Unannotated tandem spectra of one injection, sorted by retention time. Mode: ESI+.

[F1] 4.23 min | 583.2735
peak_list = [(583.2709, 100), (581.2922, 60), (523.2475, 10), (522.2819, 3), (521.2719, 6), (463.2345, 3), (461.2576, 5), (403.2063, 6), (401.2274, 6), (341.2097, 4), (201.1626, 4), (159.1183, 6), (145.1019, 4), (133.1022, 3), (131.0856, 5), (121.1003, 2), (117.0682, 3), (93.0700, 3)]

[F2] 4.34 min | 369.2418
peak_list = [(369.2400, 6), (351.2309, 5), (345.2080, 7), (327.2021, 4), (323.2331, 5), (270.1933, 4), (269.1897, 16), (235.1664, 5), (189.1644, 6), (173.0957, 8), (161.0977, 7), (147.1154, 4), (147.0805, 11), (135.1170, 19), (122.0676, 10), (121.0641, 100), (107.0821, 5), (91.0551, 6)]

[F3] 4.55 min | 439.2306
peak_list = [(439.2307, 100), (437.3372, 7), (437.2518, 83), (437.1984, 7), (436.3357, 6), (379.2099, 24), (377.2313, 11), (317.2035, 6), (203.1800, 5), (177.1639, 4), (163.1474, 4), (147.1180, 5), (145.0975, 4), (135.1176, 8), (133.1018, 7), (121.0973, 4), (107.0820, 4), (82.0708, 5)]

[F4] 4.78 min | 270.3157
peak_list = [(270.3156, 100), (235.2060, 1), (229.2257, 1), (226.0931, 1), (212.2036, 1), (211.1574, 1), (211.0299, 1), (163.1115, 1), (159.1922, 2), (158.1905, 20), (156.1716, 2), (149.1291, 1), (121.0995, 1), (113.0963, 1), (111.1104, 1), (97.1025, 1), (95.0853, 1), (87.0419, 1)]

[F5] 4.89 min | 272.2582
peak_list = [(272.2591, 100), (270.3175, 10), (270.2789, 2), (254.2484, 13), (236.2060, 1), (231.2502, 10), (230.2477, 80), (218.1963, 1), (212.2366, 17), (191.1457, 1), (183.1170, 1), (158.1918, 3), (151.1512, 2), (104.0707, 1), (97.0639, 2), (95.0894, 3), (88.0472, 2), (87.0426, 7)]

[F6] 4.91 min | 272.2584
peak_list = [(272.2605, 81), (270.3156, 25), (254.2497, 17), (231.2467, 11), (230.2482, 100), (217.1976, 6), (213.2394, 8), (212.2386, 32), (211.2093, 4), (209.1009, 5), (207.2108, 6), (179.1426, 4), (123.1180, 5), (120.0830, 5), (119.0900, 5), (95.0816, 4), (87.0429, 6), (83.0919, 4)]

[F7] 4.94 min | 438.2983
peak_list = [(438.2979, 100), (422.3007, 2), (421.2932, 5), (420.2875, 22), (397.2697, 1), (395.2575, 3), (377.2348, 1), (365.2591, 1), (364.2609, 5), (285.2973, 3), (284.2954, 26), (267.2877, 5), (266.2838, 52), (198.0540, 3), (155.0091, 8), (142.0258, 3), (98.9831, 3), (84.0798, 2)]

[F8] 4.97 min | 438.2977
peak_list = [(438.2979, 100), (421.2912, 4), (420.2842, 24), (395.2595, 2), (377.2336, 3), (364.2604, 6), (297.2799, 2), (285.2989, 6), (284.2952, 26), (267.2859, 5), (266.2826, 44), (201.1621, 2), (198.0556, 3), (155.0088, 9), (142.0260, 8), (109.0991, 2), (98.9835, 5), (95.0861, 3)]

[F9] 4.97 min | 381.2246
peak_list = [(381.2249, 100), (379.3287, 4), (379.2472, 52), (373.1913, 3), (359.2269, 6), (335.3134, 3), (334.3040, 3), (326.1720, 4), (322.2018, 4), (321.2043, 26), (319.2224, 13), (314.1496, 3), (261.2239, 3), (123.1174, 4), (109.0973, 3), (95.0839, 4), (93.0691, 3), (81.0686, 4)]

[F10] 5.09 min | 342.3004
peak_list = [(342.3003, 100), (325.2743, 9), (324.2908, 9), (299.2725, 16), (298.2761, 95), (280.2605, 80), (263.2551, 9), (262.2616, 9), (252.2725, 9), (135.0433, 13), (123.1184, 10), (119.0865, 9), (107.0870, 13), (96.0864, 11), (88.0759, 31), (85.1026, 11), (83.0834, 21), (79.0522, 16)]

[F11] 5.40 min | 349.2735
peak_list = [(349.2746, 100), (331.2665, 4), (293.2106, 15), (179.1430, 41), (162.1099, 2), (161.1336, 5), (145.1013, 3), (135.1133, 3), (135.0775, 9), (133.1003, 4), (124.0805, 2), (123.1147, 3), (123.0807, 21), (111.0476, 2), (109.0634, 3), (95.0840, 5), (94.0799, 2), (81.0682, 4)]

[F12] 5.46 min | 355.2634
peak_list = [(355.2638, 100), (337.2519, 28), (310.2619, 19), (309.2571, 71), (261.1855, 13), (215.1787, 36), (201.1638, 16), (199.1481, 11), (159.1169, 21), (147.1169, 23), (145.1007, 23), (133.1005, 20), (131.0856, 12), (121.1010, 12), (119.0848, 22), (107.0853, 20), (105.0698, 15), (93.0689, 15)]

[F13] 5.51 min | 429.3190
peak_list = [(429.3185, 100), (427.3531, 1), (205.1233, 1), (166.0948, 1), (165.0903, 13)]

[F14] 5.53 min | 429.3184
peak_list = [(429.3186, 100), (427.3553, 1), (205.1231, 1), (166.0938, 2), (165.0902, 11), (109.1011, 1)]

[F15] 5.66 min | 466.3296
peak_list = [(466.3304, 100), (449.3212, 4), (448.3192, 21), (425.2992, 2), (423.2870, 3), (392.2913, 6), (313.3288, 4), (312.3262, 26), (295.3188, 10), (294.3157, 49), (198.0516, 4), (166.0949, 2), (165.0910, 10), (155.0096, 9), (142.0257, 4), (133.0849, 2), (98.9829, 2), (84.0807, 2)]

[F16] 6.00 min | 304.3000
peak_list = [(304.3001, 100), (137.1318, 1), (109.0976, 1), (81.0702, 1), (80.0485, 14)]

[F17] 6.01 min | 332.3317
peak_list = [(332.3312, 100), (330.3316, 2), (315.2676, 1), (313.2788, 1), (312.3301, 1), (241.2760, 1), (240.2694, 8), (227.1967, 1), (220.8858, 1), (156.1015, 1), (151.0991, 1), (135.1411, 1), (110.0956, 1), (95.0860, 1), (92.0575, 2), (91.0528, 16), (90.0641, 1), (89.0589, 2)]

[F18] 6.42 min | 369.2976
peak_list = [(369.2971, 100), (355.0646, 4), (349.2773, 3), (326.2986, 4), (253.2520, 3), (243.2146, 3), (220.1244, 3), (201.1683, 5), (189.1562, 4), (162.1303, 5), (147.1142, 6), (135.1126, 5), (133.1050, 7), (123.1159, 3), (109.0998, 6), (101.0604, 4), (95.0896, 4), (93.0697, 5)]

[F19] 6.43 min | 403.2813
peak_list = [(403.2805, 100), (401.3418, 44), (384.3347, 3), (383.3293, 7), (365.3199, 2), (300.2391, 1), (299.2387, 4), (171.1355, 1), (145.1003, 1), (133.0991, 1), (125.0219, 1), (123.1193, 1), (123.0797, 1), (121.0997, 2), (109.0639, 12), (98.0673, 1), (97.0639, 11), (95.0856, 1)]

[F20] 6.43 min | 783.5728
peak_list = [(781.5551, 4), (781.4331, 37), (780.5500, 18), (780.4570, 4), (779.5467, 19), (779.4520, 4), (601.3696, 4), (541.3448, 4), (525.5090, 5), (524.4987, 12), (481.3304, 4), (405.2853, 3), (404.2849, 22), (403.2810, 100), (402.3452, 4), (401.3427, 7), (283.2636, 5), (173.1338, 3)]

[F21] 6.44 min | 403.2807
peak_list = [(403.2805, 100), (401.3406, 96), (384.3330, 4), (383.3264, 14), (300.2369, 2), (299.2328, 2), (231.1754, 2), (171.1377, 4), (133.0827, 2), (125.0196, 2), (123.0784, 5), (109.0641, 25), (107.0829, 2), (98.0679, 2), (97.0636, 21), (95.0832, 2), (89.0583, 4), (83.0483, 3)]

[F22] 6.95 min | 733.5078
peak_list = [(733.5051, 100), (730.9750, 2), (730.5559, 2), (730.4633, 2), (555.3638, 2), (549.4115, 1), (429.3697, 1), (370.3573, 1), (369.3518, 2), (299.2843, 2), (298.2784, 2), (297.2734, 2), (184.0718, 1), (121.0988, 1), (109.1008, 2), (107.0841, 1), (89.0566, 1), (81.0697, 2)]

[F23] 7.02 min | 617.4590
peak_list = [(617.4598, 100), (615.4080, 32), (614.4363, 1), (601.5015, 1), (600.4995, 2), (495.3803, 1), (436.3464, 1), (435.3396, 2), (375.3262, 2), (315.3059, 6), (312.2967, 1), (311.2951, 7), (133.1027, 1), (133.0828, 1), (123.1181, 1), (107.0843, 1), (89.0578, 2), (81.0688, 1)]

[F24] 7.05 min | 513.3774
peak_list = [(513.3757, 100), (511.4133, 1), (511.3600, 1), (510.4345, 2), (510.3449, 1), (470.4305, 2), (468.4279, 1), (369.3503, 1), (327.2049, 1), (298.2832, 1), (243.1182, 1), (151.1509, 1), (143.0289, 2), (142.0258, 29), (130.0854, 2), (128.0681, 2), (97.0998, 1), (95.0845, 1)]

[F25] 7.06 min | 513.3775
peak_list = [(513.3753, 100), (511.4373, 1), (511.3524, 1), (510.4225, 1), (471.4390, 1), (470.4376, 1), (369.3493, 1), (311.2948, 1), (161.1347, 1), (149.1288, 1), (147.1158, 1), (143.0300, 1), (142.9387, 1), (142.0254, 38), (133.0861, 1), (128.0687, 3), (109.0991, 1), (105.0701, 1)]

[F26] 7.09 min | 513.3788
peak_list = [(513.3783, 56), (510.4190, 4), (498.4266, 3), (468.4222, 4), (370.3501, 2), (369.3554, 3), (311.2948, 8), (213.1666, 2), (177.1661, 2), (177.1110, 2), (161.1317, 3), (143.0287, 4), (142.0260, 100), (135.1164, 2), (130.0854, 3), (128.0689, 6), (121.1003, 3), (86.0957, 2)]

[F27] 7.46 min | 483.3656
peak_list = [(483.3650, 100), (481.4294, 1), (481.3793, 1), (480.4199, 2), (464.3885, 1), (313.2997, 1), (222.1476, 1), (208.1337, 1), (163.1454, 1), (149.1339, 1), (95.0854, 1)]

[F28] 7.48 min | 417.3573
peak_list = [(313.2999, 1), (312.2971, 15), (311.2944, 100), (178.0953, 1), (177.0909, 14), (175.0738, 1), (151.0958, 1), (150.0674, 3), (138.0633, 1), (137.0584, 1), (133.0840, 2), (121.0634, 2), (109.0995, 1), (95.0837, 2), (89.0582, 1), (85.0997, 1), (81.0684, 2)]

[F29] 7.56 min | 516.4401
peak_list = [(516.4416, 100), (514.4274, 4), (514.3813, 4), (513.3729, 4), (472.4380, 3), (471.4395, 14), (470.4356, 43), (452.4246, 2), (401.3623, 7), (283.2573, 2), (159.1176, 2), (144.0999, 2), (142.0254, 5), (131.0856, 3), (128.0710, 4), (124.1137, 3), (109.0987, 2), (102.0520, 2)]

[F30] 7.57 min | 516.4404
peak_list = [(516.4407, 100), (514.4520, 4), (514.4151, 6), (513.4102, 6), (499.4365, 2), (498.4239, 2), (471.4393, 15), (470.4361, 45), (452.4234, 2), (401.3641, 3), (384.3641, 2), (175.1365, 2), (163.1485, 2), (145.1015, 3), (131.0844, 2), (128.0729, 2), (102.0531, 3), (86.0965, 3)]

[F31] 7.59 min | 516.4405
peak_list = [(516.4416, 100), (514.4202, 8), (513.4606, 5), (513.4077, 12), (513.3678, 4), (498.4301, 4), (471.4396, 11), (470.4368, 45), (452.4247, 4), (401.3589, 3), (384.3611, 4), (173.1333, 3), (142.0242, 3), (130.0857, 5), (128.0710, 4), (95.0838, 3), (88.0372, 3), (81.0686, 2)]

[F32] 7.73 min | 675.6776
peak_list = [(673.4841, 33), (340.3488, 2), (339.3449, 22), (338.3421, 100), (322.3175, 2), (321.3145, 12), (303.3065, 4), (157.1222, 2), (149.1342, 2), (135.1154, 4), (123.1163, 2), (114.0893, 2), (111.1145, 3), (109.0991, 3), (100.0760, 2), (97.0998, 4), (95.0835, 4), (83.0844, 3)]

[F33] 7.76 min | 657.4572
peak_list = [(657.4561, 100), (655.4934, 3), (654.5977, 2), (654.4766, 5), (637.4849, 3), (356.2681, 3), (312.2968, 12), (311.2942, 31), (309.2874, 2), (309.2557, 2), (283.2641, 2), (247.1687, 2), (221.1338, 2), (161.1330, 2), (145.1046, 2), (133.0856, 3), (121.1016, 2), (81.0705, 2)]

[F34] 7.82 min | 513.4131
peak_list = [(513.4125, 100), (511.3606, 46), (510.4317, 3), (493.4117, 1), (489.9333, 1), (471.4381, 2), (470.4385, 5), (452.4251, 1), (199.1465, 1), (182.0835, 1), (161.1318, 1), (145.0990, 1), (142.0290, 2), (128.0720, 1), (123.1148, 1), (114.0544, 1), (95.0866, 3), (81.0701, 1)]

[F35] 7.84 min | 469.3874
peak_list = [(469.3870, 100), (467.4083, 3), (467.3336, 64), (466.3997, 9), (466.2974, 2), (423.3839, 1), (422.3765, 2), (421.3587, 1), (175.1082, 1), (154.9986, 1), (137.1331, 1), (126.0215, 1), (121.1009, 1), (107.0837, 1), (95.0827, 1), (93.0686, 1), (84.0787, 2), (81.0706, 1)]

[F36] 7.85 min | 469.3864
peak_list = [(469.3866, 100), (467.4055, 5), (467.3338, 68), (467.2240, 1), (466.4070, 9), (466.2991, 3), (449.4041, 1), (448.4010, 1), (422.3839, 3), (349.3452, 1), (228.1868, 1), (173.8209, 1), (171.1203, 1), (159.0817, 1), (157.0936, 1), (100.9896, 1), (95.0620, 1), (84.0778, 2)]

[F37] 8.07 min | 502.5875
peak_list = [(502.5867, 100), (500.5591, 5), (499.5576, 4), (482.5349, 3), (339.4107, 13), (311.3728, 3), (177.1484, 5), (163.1894, 4), (161.1157, 3), (160.1155, 19), (149.1677, 3), (135.1500, 3), (123.1457, 3), (109.1278, 5), (95.1086, 12), (86.1167, 4), (83.1052, 4), (81.0898, 5)]

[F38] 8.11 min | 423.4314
peak_list = [(423.4327, 11), (421.4507, 13), (231.1934, 11), (205.1723, 17), (203.1572, 10), (166.1364, 13), (165.1319, 100), (164.1238, 6), (149.1705, 8), (137.1670, 13), (135.1506, 8), (123.1458, 8), (121.1299, 12), (109.1268, 9), (99.0083, 30), (95.1092, 17), (93.0923, 6), (81.0893, 42)]

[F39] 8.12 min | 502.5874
peak_list = [(502.5864, 100), (500.5561, 5), (499.5429, 3), (203.2297, 3), (163.1868, 4), (161.1225, 3), (149.1689, 5), (137.1664, 4), (135.1508, 6), (132.1336, 16), (121.1334, 4), (111.1453, 4), (109.1290, 12), (97.1259, 3), (95.1079, 8), (93.0914, 3), (83.1052, 5), (81.0888, 6)]

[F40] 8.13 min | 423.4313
peak_list = [(423.4310, 20), (421.4570, 13), (231.1938, 13), (205.1741, 11), (191.1507, 8), (177.1327, 7), (166.1347, 8), (165.1312, 100), (164.1255, 10), (149.1671, 8), (137.1671, 14), (137.1303, 9), (121.1302, 9), (121.0929, 8), (109.1277, 17), (99.0080, 30), (95.1067, 12), (81.0894, 34)]

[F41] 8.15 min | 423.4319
peak_list = [(423.4328, 90), (421.4532, 100), (420.4689, 16), (407.3952, 19), (295.3005, 13), (294.2948, 21), (268.2761, 13), (231.1967, 14), (219.1909, 13), (189.2108, 18), (165.1316, 92), (121.1308, 19), (117.0262, 15), (109.1267, 24), (99.0088, 79), (95.1089, 18), (88.0687, 16), (81.0882, 37)]

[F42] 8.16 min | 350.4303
peak_list = [(350.4305, 100), (282.7139, 2), (227.2563, 1), (211.2002, 2), (180.1888, 2), (179.1652, 2), (166.1600, 2), (156.1771, 2), (145.1011, 3), (141.1425, 2), (138.1259, 2), (126.1198, 2), (119.1102, 2), (106.0194, 1), (86.1184, 9)]

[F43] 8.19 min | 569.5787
peak_list = [(197.1809, 67), (195.1629, 41), (183.1620, 41), (171.1600, 64), (159.1578, 60), (157.1396, 90), (145.1378, 100), (143.1209, 46), (133.1340, 49), (131.1158, 63), (123.1468, 80), (121.1306, 76), (119.1147, 89), (107.1111, 71), (105.0947, 58), (95.1083, 64), (93.0920, 74), (81.0891, 61)]

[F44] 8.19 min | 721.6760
peak_list = [(721.6776, 100), (719.7437, 4), (719.6888, 6), (718.7495, 9), (717.7363, 4), (700.7327, 6), (601.5857, 4), (554.4531, 6), (553.4518, 13), (538.6433, 6), (537.6422, 5), (519.6263, 5), (367.2061, 8), (306.2295, 3), (305.2325, 29), (287.2175, 7), (264.3335, 13), (81.0888, 4)]

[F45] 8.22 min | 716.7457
peak_list = [(700.7374, 13), (699.7320, 39), (698.7307, 72), (537.6407, 48), (536.6336, 100), (520.6368, 17), (519.6260, 36), (518.6221, 89), (506.6184, 20), (359.3833, 18), (357.3675, 28), (282.3490, 22), (254.3125, 11), (163.1893, 10), (149.1667, 14), (135.1495, 15), (121.1308, 8), (93.0912, 11)]

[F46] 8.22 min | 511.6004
peak_list = [(509.5681, 14), (509.5351, 15), (508.5353, 17), (496.5977, 36), (311.3741, 100), (265.3172, 40), (248.3026, 16), (247.3052, 42), (208.2561, 21), (135.1496, 25), (125.1623, 21), (121.1323, 16), (111.1431, 14), (109.1291, 18), (97.1271, 16), (97.0888, 21), (95.1082, 23), (83.1059, 20)]

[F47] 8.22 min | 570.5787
peak_list = [(570.5818, 81), (209.1847, 33), (183.1611, 56), (171.1616, 39), (157.1407, 77), (147.1542, 41), (145.1353, 65), (143.1199, 52), (139.1447, 37), (135.1526, 34), (133.1339, 67), (131.1155, 42), (123.1500, 43), (121.1305, 100), (119.1157, 40), (107.1118, 35), (105.0946, 43), (81.0889, 44)]

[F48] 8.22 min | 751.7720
peak_list = [(749.8148, 35), (749.7078, 20), (748.7064, 8), (747.7079, 8), (715.7416, 7), (359.3829, 25), (358.3722, 16), (357.3670, 100), (339.4093, 7), (195.1871, 6), (175.1777, 10), (163.1874, 9), (157.1597, 7), (149.1687, 13), (133.1340, 6), (121.1311, 7), (117.1194, 18), (99.1053, 10)]

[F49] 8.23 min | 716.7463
peak_list = [(716.7437, 8), (714.7059, 5), (700.7325, 6), (699.7335, 30), (698.7313, 70), (538.6450, 5), (537.6372, 28), (536.6381, 100), (520.6396, 7), (519.6256, 25), (518.6215, 62), (506.6194, 12), (359.3824, 17), (357.3671, 28), (282.3481, 16), (149.1695, 5), (135.1486, 5), (117.1195, 6)]

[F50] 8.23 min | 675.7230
peak_list = [(538.6570, 5), (375.3773, 5), (358.3738, 18), (357.3672, 100), (339.3554, 9), (311.3517, 5), (283.3348, 18), (261.2500, 5), (261.1945, 10), (215.2320, 8), (163.1892, 5), (161.1717, 7), (149.1691, 8), (121.1302, 5), (117.1191, 7), (115.1402, 6), (109.1273, 6), (95.1076, 6)]

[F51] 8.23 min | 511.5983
peak_list = [(509.5914, 18), (508.5440, 39), (496.5958, 70), (490.5897, 14), (312.3752, 17), (311.3697, 100), (266.3219, 34), (265.3181, 61), (247.3011, 33), (208.2575, 48), (167.1843, 13), (151.1890, 13), (135.1475, 20), (121.1310, 50), (109.1286, 20), (97.1248, 30), (95.1072, 13), (81.0868, 13)]

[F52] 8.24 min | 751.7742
peak_list = [(749.8131, 58), (749.7070, 33), (748.7260, 17), (715.7357, 11), (359.3836, 33), (358.3739, 27), (357.3691, 100), (341.3649, 8), (339.4142, 8), (175.1758, 15), (157.1616, 15), (149.1686, 9), (133.1316, 9), (121.1308, 9), (117.1206, 25), (115.1048, 11), (99.1039, 14), (83.1053, 9)]

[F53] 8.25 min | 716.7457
peak_list = [(713.7007, 9), (700.7476, 7), (699.7344, 14), (698.7318, 49), (537.6379, 18), (536.6356, 45), (520.6324, 8), (519.6270, 14), (518.6220, 30), (414.4010, 8), (359.3802, 10), (357.3679, 17), (282.3521, 9), (264.3335, 100), (177.2141, 5), (145.1375, 6), (135.1518, 11), (95.1094, 7)]

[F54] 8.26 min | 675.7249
peak_list = [(672.6614, 4), (358.3733, 22), (357.3680, 100), (339.3510, 8), (321.3380, 4), (311.3482, 5), (284.3406, 6), (283.3333, 20), (265.3192, 5), (261.2485, 4), (247.2290, 5), (215.2331, 5), (163.1894, 5), (149.1688, 7), (147.1540, 6), (135.1508, 10), (119.1144, 4), (95.1087, 7)]

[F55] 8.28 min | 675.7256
peak_list = [(672.6547, 11), (538.6562, 19), (358.3741, 12), (357.3683, 100), (339.3534, 10), (321.3380, 7), (299.3335, 14), (284.3380, 10), (283.3347, 33), (247.2298, 7), (233.2352, 6), (189.2133, 9), (177.2112, 7), (175.1914, 8), (161.1724, 8), (149.1705, 7), (117.1196, 20), (95.1101, 12)]

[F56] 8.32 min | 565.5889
peak_list = [(562.5982, 12), (550.6209, 9), (529.5698, 9), (450.4690, 13), (283.2946, 23), (266.2875, 16), (265.2845, 100), (247.2726, 18), (181.1805, 13), (165.1809, 10), (153.1459, 10), (149.1517, 16), (135.1319, 18), (121.1156, 31), (107.0979, 14), (95.0962, 13), (83.0959, 22), (81.0794, 23)]

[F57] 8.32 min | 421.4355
peak_list = [(421.4359, 100), (419.3901, 29), (245.2565, 23), (227.2299, 19), (217.2177, 15), (201.1870, 16), (163.1663, 18), (161.1534, 20), (149.1528, 13), (147.1337, 33), (145.1199, 14), (135.1336, 32), (133.1162, 20), (121.1140, 16), (109.1151, 15), (95.0967, 33), (93.0823, 20), (81.0808, 17)]

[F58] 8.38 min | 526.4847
peak_list = [(510.4836, 2), (509.4777, 6), (508.4751, 24), (491.4674, 8), (490.4613, 30), (479.4668, 3), (478.4640, 10), (272.2592, 6), (254.2465, 13), (238.2445, 3), (237.2414, 18), (236.2371, 100), (224.2369, 21), (183.1707, 2), (111.1167, 3), (83.0834, 3), (82.0648, 2), (81.0690, 3)]

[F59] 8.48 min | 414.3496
peak_list = [(414.3497, 100), (412.3618, 4), (205.1235, 2), (192.1120, 2), (191.1068, 13), (189.0939, 2), (177.0920, 3), (175.0730, 1), (165.0898, 3), (152.0787, 8), (151.0749, 62), (150.0677, 9), (135.0795, 2), (123.0809, 2), (122.0729, 3), (121.0668, 2), (109.0980, 1), (107.0468, 1)]

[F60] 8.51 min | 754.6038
peak_list = [(754.6014, 18), (752.6268, 4), (751.6368, 6), (751.5236, 2), (750.6265, 9), (738.5793, 6), (737.5776, 11), (419.2238, 2), (369.3659, 2), (368.3604, 19), (367.3572, 100), (357.2855, 2), (319.3100, 2), (177.1138, 2), (133.0851, 5), (117.0907, 2), (95.0848, 3), (89.0583, 5)]

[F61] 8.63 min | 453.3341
peak_list = [(453.3347, 100), (451.4121, 32), (450.4142, 48), (323.2496, 6), (322.2532, 5), (310.2550, 5), (297.2385, 5), (296.2457, 5), (294.2209, 4), (205.0440, 10), (188.0442, 7), (187.0372, 93), (186.9828, 6), (163.1494, 4), (159.0473, 5), (116.9944, 5), (110.0587, 4), (98.9842, 4)]

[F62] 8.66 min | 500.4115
peak_list = [(500.4126, 100), (498.4707, 8), (498.4264, 8), (497.4694, 6), (497.4094, 6), (481.4275, 5), (480.4743, 10), (457.3279, 6), (456.4035, 11), (455.4055, 21), (454.4052, 70), (436.3828, 5), (426.4064, 7), (177.1009, 14), (160.0757, 9), (159.1197, 7), (159.0925, 12), (81.0708, 5)]

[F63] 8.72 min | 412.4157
peak_list = [(412.4174, 100), (410.3914, 12), (410.3528, 25), (394.4067, 16), (366.3301, 9), (257.2322, 12), (257.1410, 10), (232.2167, 10), (203.1453, 12), (192.1041, 9), (191.1091, 14), (164.1571, 9), (160.1216, 10), (151.0762, 13), (139.1482, 9), (137.1329, 16), (97.1003, 18), (81.0710, 13)]

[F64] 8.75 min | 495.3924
peak_list = [(493.4477, 5), (493.4129, 4), (492.4646, 9), (492.4213, 4), (475.4763, 2), (474.4744, 3), (453.3390, 3), (422.3743, 2), (265.2673, 3), (236.2391, 11), (226.2154, 6), (209.2090, 7), (208.2059, 40), (135.1158, 3), (116.9938, 10), (98.9832, 100), (95.0813, 2), (81.0717, 3)]

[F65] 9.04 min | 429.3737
peak_list = [(429.3734, 100), (427.3938, 12), (427.3583, 10), (369.3511, 3), (289.2159, 3), (233.1557, 4), (219.1405, 6), (205.1216, 15), (203.1065, 6), (191.1074, 6), (190.0990, 3), (179.1055, 6), (177.0922, 9), (166.0936, 4), (165.0912, 49), (163.1117, 7), (149.0972, 9), (85.1008, 4)]

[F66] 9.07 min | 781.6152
peak_list = [(781.6152, 100), (779.6682, 1), (777.6707, 1), (399.3635, 3), (396.3635, 1), (395.3734, 1), (387.3568, 1), (370.3596, 1), (369.3487, 1), (313.2954, 1), (309.2779, 1), (284.2658, 2), (283.2622, 5), (255.2360, 1), (217.2007, 1), (185.1540, 1), (137.1325, 1), (95.0837, 1)]

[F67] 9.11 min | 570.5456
peak_list = [(570.5457, 67), (554.5416, 5), (553.5390, 25), (552.5352, 100), (550.5191, 3), (535.5330, 5), (534.5219, 17), (510.4865, 4), (302.3059, 9), (300.2890, 4), (286.2727, 5), (285.2987, 4), (284.2944, 27), (283.2817, 4), (282.2789, 16), (268.2654, 3), (266.2848, 11), (254.2827, 4)]

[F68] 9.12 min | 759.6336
peak_list = [(388.3606, 1), (370.3575, 3), (369.3479, 4), (312.2990, 3), (311.2931, 10), (285.2700, 1), (284.2677, 17), (283.2637, 100), (256.2354, 2), (255.2336, 12), (161.1379, 1), (135.1193, 1), (133.0991, 1), (95.0862, 1), (85.1008, 1)]

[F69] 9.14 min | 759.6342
peak_list = [(757.5732, 2), (756.5681, 1), (369.3563, 1), (312.2970, 3), (311.2943, 14), (285.2709, 2), (284.2666, 18), (283.2631, 100), (256.2331, 1), (255.2320, 16), (135.1145, 1), (95.0866, 2)]

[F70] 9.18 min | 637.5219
peak_list = [(635.6083, 5), (359.2874, 11), (358.2865, 11), (357.2824, 100), (355.2642, 12), (321.2513, 6), (263.2357, 12), (261.1851, 6), (247.1729, 12), (235.1694, 6), (221.1606, 7), (215.1747, 6), (163.1467, 7), (149.1336, 14), (147.1188, 6), (135.1169, 6), (133.1031, 6), (121.1054, 6)]

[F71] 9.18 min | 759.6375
peak_list = [(480.2751, 1), (415.3519, 1), (339.2118, 1), (313.3036, 2), (312.3204, 1), (312.2955, 2), (311.2938, 14), (285.2749, 2), (284.2670, 20), (283.2630, 100), (256.2343, 3), (255.2334, 18), (238.1264, 1), (227.2050, 4), (144.0996, 1), (137.1314, 1)]

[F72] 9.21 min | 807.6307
peak_list = [(807.6298, 100), (805.6977, 3), (805.6052, 2), (805.5661, 2), (804.6904, 9), (804.5809, 1), (803.6851, 1), (535.2675, 2), (511.5483, 1), (447.2191, 1), (434.2574, 1), (310.2821, 3), (309.2831, 2), (284.2641, 2), (283.2643, 7), (255.2294, 2), (165.0946, 1), (89.0580, 2)]

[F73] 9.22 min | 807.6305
peak_list = [(807.6316, 100), (805.6956, 5), (805.6088, 2), (804.6905, 8), (804.6153, 1), (803.5753, 1), (535.2714, 2), (526.3859, 1), (434.2546, 1), (433.2021, 1), (310.2817, 2), (309.2794, 6), (285.2767, 2), (284.2643, 3), (283.2607, 7), (255.2339, 8), (227.2002, 5), (95.0857, 2)]

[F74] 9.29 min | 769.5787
peak_list = [(769.5820, 100), (767.6227, 1), (767.3600, 1), (766.6330, 1), (766.5829, 1), (765.6283, 2), (765.5867, 1), (569.4053, 1), (555.4196, 1), (328.3293, 1), (311.2952, 1), (283.2624, 1), (255.2309, 1), (238.0647, 2), (235.1173, 1), (227.2016, 3), (87.0441, 1), (81.0673, 1)]

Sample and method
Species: Homo sapiens
Acquired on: maXis
Material: feces (swab extract)
Extract: 90% ethanol
Project: AMG 500 09202016
Tags: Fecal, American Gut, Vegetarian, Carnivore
